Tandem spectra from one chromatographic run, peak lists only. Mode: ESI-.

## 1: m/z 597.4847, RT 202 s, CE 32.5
(92.1050,5%)
(92.0986,15%)
(61.9869,100%)

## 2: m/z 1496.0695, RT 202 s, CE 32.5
(570.0430,48%)
(500.1669,62%)
(303.2349,100%)
(282.2094,43%)
(255.2335,91%)
(206.7544,41%)
(117.8868,45%)

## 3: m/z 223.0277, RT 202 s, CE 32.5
(223.0277,100%)
(206.9957,2%)
(149.0086,2%)
(140.0948,1%)
(92.9997,2%)
(92.0997,5%)
(74.9893,4%)
(61.0715,1%)
(59.0123,2%)

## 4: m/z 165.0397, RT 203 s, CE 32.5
(165.0399,14%)
(149.0085,100%)
(121.0284,11%)
(74.9892,6%)

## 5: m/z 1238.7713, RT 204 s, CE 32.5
(1077.0702,57%)
(1069.5123,63%)
(261.8361,60%)
(246.9041,54%)
(92.1033,100%)
(92.0980,90%)
(86.0458,51%)

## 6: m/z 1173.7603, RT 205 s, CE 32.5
(1173.7679,100%)
(462.9969,24%)
(319.8257,22%)
(313.1807,22%)
(280.0755,22%)
(257.1543,69%)
(92.1020,75%)
(84.9372,18%)

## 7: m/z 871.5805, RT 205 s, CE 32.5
(841.0692,7%)
(770.7040,7%)
(372.4308,6%)
(307.2668,9%)
(304.2382,10%)
(303.2337,17%)
(284.2684,9%)
(283.2649,12%)
(282.2506,8%)
(122.9052,6%)
(92.1042,11%)
(92.0984,15%)
(61.9868,100%)

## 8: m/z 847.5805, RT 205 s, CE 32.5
(769.8953,6%)
(640.5795,5%)
(588.3411,5%)
(554.2761,6%)
(400.4703,5%)
(388.9723,6%)
(303.2327,6%)
(281.2426,10%)
(280.2370,13%)
(279.2334,11%)
(213.2325,5%)
(174.0809,6%)
(105.0360,5%)
(92.1038,6%)
(92.0981,9%)
(68.9730,4%)
(61.9869,100%)

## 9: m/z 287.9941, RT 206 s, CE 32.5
(203.9721,11%)
(59.0124,100%)

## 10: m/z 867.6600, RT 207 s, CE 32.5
(793.6238,73%)
(514.7892,5%)
(168.0420,67%)
(122.9838,5%)
(92.0983,13%)
(78.9575,100%)

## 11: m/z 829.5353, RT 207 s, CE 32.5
(489.1703,12%)
(395.4344,11%)
(306.2513,21%)
(305.2483,22%)
(304.2368,19%)
(303.2328,48%)
(283.2643,35%)
(282.2513,60%)
(281.2480,100%)
(279.2321,14%)
(229.2223,12%)
(125.8962,11%)
(59.0123,12%)

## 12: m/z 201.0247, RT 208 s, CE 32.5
(201.0241,14%)
(157.0345,9%)
(92.1018,8%)
(59.0124,100%)

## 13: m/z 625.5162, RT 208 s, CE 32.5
(199.7159,10%)
(111.4947,9%)
(104.4509,8%)
(94.8476,8%)
(92.1029,15%)
(63.3011,8%)
(61.9869,100%)
(60.1494,8%)
(59.8756,9%)
(51.6315,7%)

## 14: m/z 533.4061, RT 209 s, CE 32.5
(473.3859,77%)
(469.0948,5%)
(457.3553,20%)
(426.4022,5%)
(395.7147,5%)
(387.2749,9%)
(273.9517,4%)
(219.0881,17%)
(192.0677,4%)
(92.1041,7%)
(92.0984,10%)
(59.0123,100%)

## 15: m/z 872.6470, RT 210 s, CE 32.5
(798.6323,6%)
(795.6312,7%)
(307.2655,8%)
(283.2625,5%)
(168.0424,13%)
(92.1038,6%)
(92.0977,10%)
(78.9577,20%)
(61.9869,100%)

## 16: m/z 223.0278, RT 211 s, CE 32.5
(223.0277,100%)
(207.7873,2%)
(181.2169,2%)
(74.9891,4%)
(61.9869,4%)
(59.0121,5%)

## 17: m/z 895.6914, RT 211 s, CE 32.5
(821.6555,73%)
(458.6903,9%)
(312.7687,9%)
(192.1889,8%)
(168.0422,96%)
(92.1005,14%)
(78.9575,100%)
(74.0894,8%)
(67.0185,8%)

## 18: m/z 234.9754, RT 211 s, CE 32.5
(207.9520,7%)
(59.0123,100%)

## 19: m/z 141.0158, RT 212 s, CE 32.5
(59.0124,100%)

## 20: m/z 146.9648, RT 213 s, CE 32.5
(61.9869,100%)

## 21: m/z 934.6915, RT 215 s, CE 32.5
(500.0504,26%)
(303.2319,100%)
(92.1031,32%)
(74.0632,21%)

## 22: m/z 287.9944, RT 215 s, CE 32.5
(203.9722,13%)
(120.5846,6%)
(92.1014,7%)
(86.1693,5%)
(79.5889,5%)
(69.5086,4%)
(67.7775,6%)
(59.0124,100%)

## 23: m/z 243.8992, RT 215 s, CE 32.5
(243.8992,14%)
(197.9054,29%)
(61.9869,100%)

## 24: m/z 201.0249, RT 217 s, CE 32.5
(201.0249,15%)
(159.0141,4%)
(157.0346,7%)
(59.0124,100%)

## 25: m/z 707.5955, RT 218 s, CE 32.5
(61.9869,100%)

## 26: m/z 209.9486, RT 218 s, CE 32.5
(209.9483,44%)
(61.9869,100%)

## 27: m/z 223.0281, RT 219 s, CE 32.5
(223.0276,100%)
(172.0334,4%)
(85.0380,4%)
(74.9893,5%)
(61.9869,27%)
(59.0123,10%)

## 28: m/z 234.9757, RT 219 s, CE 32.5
(207.9514,6%)
(59.0123,100%)

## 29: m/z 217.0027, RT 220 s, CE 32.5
(217.0027,15%)
(174.9913,35%)
(170.8866,24%)
(61.9869,40%)
(59.0124,100%)

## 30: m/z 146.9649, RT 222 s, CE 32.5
(61.9869,100%)

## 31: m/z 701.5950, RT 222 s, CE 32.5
(641.5731,82%)
(401.3845,17%)
(387.2776,30%)
(92.1000,19%)
(66.9484,15%)
(59.0123,100%)

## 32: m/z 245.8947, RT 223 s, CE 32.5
(245.8946,9%)
(199.9004,24%)
(61.9869,100%)

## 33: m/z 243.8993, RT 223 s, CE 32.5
(243.8990,15%)
(197.9057,30%)
(61.9869,100%)

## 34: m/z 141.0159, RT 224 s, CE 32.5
(59.0123,100%)

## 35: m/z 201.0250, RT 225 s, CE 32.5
(201.0243,17%)
(159.0136,5%)
(61.9869,8%)
(59.0123,100%)

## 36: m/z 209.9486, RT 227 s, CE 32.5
(209.9484,35%)
(61.9868,100%)

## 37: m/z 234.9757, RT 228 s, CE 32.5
(207.9516,6%)
(59.0123,100%)

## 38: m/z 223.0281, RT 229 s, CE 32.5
(223.0277,100%)
(179.0568,5%)
(141.0159,8%)
(92.0986,6%)
(88.8905,5%)
(68.9209,5%)
(61.9868,24%)
(59.0123,19%)

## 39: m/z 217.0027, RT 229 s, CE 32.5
(217.0021,20%)
(174.9915,35%)
(170.8865,27%)
(61.9868,61%)
(59.0123,100%)

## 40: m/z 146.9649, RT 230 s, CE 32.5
(61.9869,100%)

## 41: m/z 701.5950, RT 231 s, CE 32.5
(641.5757,49%)
(443.1911,17%)
(390.3846,19%)
(387.2747,23%)
(177.0095,14%)
(113.0869,16%)
(59.0123,100%)
(52.9197,12%)

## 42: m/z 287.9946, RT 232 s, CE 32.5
(203.9729,10%)
(59.0123,100%)

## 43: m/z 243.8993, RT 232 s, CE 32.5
(243.8990,13%)
(197.9055,35%)
(115.9191,4%)
(61.9868,100%)

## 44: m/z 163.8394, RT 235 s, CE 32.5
(163.8392,100%)
(72.0339,3%)
(63.0484,2%)
(62.0108,2%)

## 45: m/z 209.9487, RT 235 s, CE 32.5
(209.9483,46%)
(61.9869,100%)

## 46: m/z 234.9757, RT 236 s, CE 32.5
(207.9515,6%)
(59.0123,100%)

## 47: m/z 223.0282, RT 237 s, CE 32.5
(223.0276,100%)
(180.9408,7%)
(141.0163,7%)
(121.1077,5%)
(92.1011,5%)
(87.0807,7%)
(70.9448,11%)
(61.9868,16%)
(59.0124,17%)
(50.9104,5%)

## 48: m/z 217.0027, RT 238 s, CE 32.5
(217.0024,15%)
(174.9915,36%)
(170.8864,29%)
(61.9868,46%)
(59.0124,100%)

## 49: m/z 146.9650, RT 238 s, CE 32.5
(61.9869,100%)

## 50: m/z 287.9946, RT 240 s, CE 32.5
(227.9732,4%)
(203.9723,10%)
(158.9379,5%)
(59.0124,100%)

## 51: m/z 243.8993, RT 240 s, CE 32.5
(243.8993,16%)
(197.9057,30%)
(115.9193,5%)
(61.9869,100%)

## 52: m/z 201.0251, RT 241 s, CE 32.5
(201.0244,16%)
(157.0345,7%)
(61.9869,16%)
(59.0124,100%)

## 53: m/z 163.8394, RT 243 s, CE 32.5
(163.8392,100%)
(142.7456,2%)
(141.7113,2%)
(92.1008,3%)
(63.5836,2%)
(58.4117,2%)
(56.8030,2%)

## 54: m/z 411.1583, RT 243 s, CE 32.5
(294.3618,93%)
(212.2953,97%)
(211.7110,85%)
(209.0261,100%)
(103.3222,98%)
(92.0956,93%)
(66.1661,73%)
(58.8260,79%)
(52.3616,95%)

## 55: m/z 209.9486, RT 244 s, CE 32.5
(209.9484,41%)
(61.9868,100%)

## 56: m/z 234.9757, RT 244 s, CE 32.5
(207.9516,6%)
(59.0123,100%)

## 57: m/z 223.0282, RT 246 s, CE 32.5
(223.0275,100%)
(165.1989,5%)
(74.9892,7%)
(61.9868,27%)
(60.0232,4%)
(59.0123,30%)
(58.0213,4%)

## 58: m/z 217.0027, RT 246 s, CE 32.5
(217.0026,18%)
(174.9914,40%)
(170.8866,27%)
(61.9868,51%)
(59.0124,100%)

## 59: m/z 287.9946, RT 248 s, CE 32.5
(227.9736,4%)
(203.9725,8%)
(59.0123,100%)

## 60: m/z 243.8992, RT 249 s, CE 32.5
(243.8987,16%)
(197.9057,32%)
(115.9193,5%)
(61.9869,100%)

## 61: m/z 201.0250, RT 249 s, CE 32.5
(201.0249,13%)
(157.0347,7%)
(61.9868,16%)
(59.0123,100%)

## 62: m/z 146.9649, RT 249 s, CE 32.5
(61.9869,100%)

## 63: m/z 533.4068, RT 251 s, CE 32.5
(473.3885,50%)
(457.3537,15%)
(219.0872,18%)
(180.0230,10%)
(142.1547,10%)
(92.1014,10%)
(83.9399,9%)
(70.9933,8%)
(65.0949,9%)
(59.0123,100%)

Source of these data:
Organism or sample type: Homo sapiens
MS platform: Thermo Q Exactive Orbitrap
Method: lipidomics, negative mode
Material: cultured CD34+-derived reticulocytes
Extract: MeOH:MeCN:H2O (5:3:2)
Title: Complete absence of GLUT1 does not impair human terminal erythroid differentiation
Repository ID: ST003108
